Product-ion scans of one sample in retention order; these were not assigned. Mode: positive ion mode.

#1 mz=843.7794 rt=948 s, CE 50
(654.3591, 999)
(749.4447, 616)
(767.4449, 908)
(790.4238, 473)

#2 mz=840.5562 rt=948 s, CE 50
(466.2776, 275)
(467.1876, 388)
(524.2396, 344)
(538.2208, 317)
(553.3078, 341)
(654.3599, 999)
(749.4369, 320)
(754.4011, 305)
(767.4406, 785)
(822.3542, 340)
(836.5157, 401)

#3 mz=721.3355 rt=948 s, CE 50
(654.3646, 999)

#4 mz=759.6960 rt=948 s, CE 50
(767.4424, 999)
(978.9009, 558)
(1015.0915, 863)
(1054.6157, 686)
(1971.1678, 683)
(2241.0801, 673)

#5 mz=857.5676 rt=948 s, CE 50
(661.4104, 999)

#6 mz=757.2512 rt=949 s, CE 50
(467.1871, 389)
(471.2633, 371)
(476.2651, 388)
(538.2258, 476)
(553.3088, 539)
(637.3070, 401)
(654.3576, 999)
(655.3623, 390)
(693.3804, 519)
(743.2421, 531)

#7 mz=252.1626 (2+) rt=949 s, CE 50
(56.0495, 60)
(58.0651, 73)
(60.0808, 58)
(64.9910, 27)
(67.0545, 82)
(82.0650, 53)
(84.0446, 88)
(84.0807, 999)
(85.0523, 27)
(85.0650, 57)
(100.0757, 264)
(100.5914, 52)
(102.0546, 33)
(110.0600, 29)
(117.1021, 344)
(117.6406, 26)
(127.0867, 33)
(129.1025, 100)
(130.0861, 43)
(133.5964, 36)
(133.6153, 112)
(140.8650, 34)
(165.1126, 31)
(169.0966, 131)
(183.1486, 63)
(190.2524, 28)
(228.1709, 58)
(228.4318, 30)
(229.6001, 28)
(234.1526, 25)
(243.1583, 36)
(252.1638, 28)
(272.7108, 27)
(375.2246, 136)
(450.7908, 29)

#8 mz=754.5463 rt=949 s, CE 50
(90.8165, 992)
(97.2508, 945)
(230.0193, 941)
(233.9243, 999)
(572.0500, 972)

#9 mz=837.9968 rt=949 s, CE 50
(928.5033, 866)
(1818.8228, 790)
(2336.0078, 999)

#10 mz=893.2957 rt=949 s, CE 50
(434.0855, 416)
(553.3057, 385)
(637.3350, 463)
(654.3578, 999)
(767.4544, 611)
(768.4429, 527)
(785.4298, 458)

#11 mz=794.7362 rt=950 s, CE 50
(84.0808, 722)
(86.0968, 529)
(95.0947, 496)
(110.0714, 999)
(146.9879, 420)
(166.9013, 499)
(239.8592, 408)
(403.3470, 467)
(615.9914, 431)
(636.7441, 447)

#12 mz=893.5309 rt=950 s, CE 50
(553.3052, 409)
(654.3593, 823)
(749.4416, 467)
(767.4524, 999)
(770.4233, 479)
(779.0358, 450)

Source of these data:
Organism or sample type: Homo sapiens (uninfected)
Instrument: Thermo Orbitrap Exploris 240
Run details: health: uninfected; material: red blood cells; time: 8 h; dose: 41 µM; chromatography: HILIC; Atlantis Premier BEH Z-HILIC (100 x 2.1mm, 1.7um)
Project: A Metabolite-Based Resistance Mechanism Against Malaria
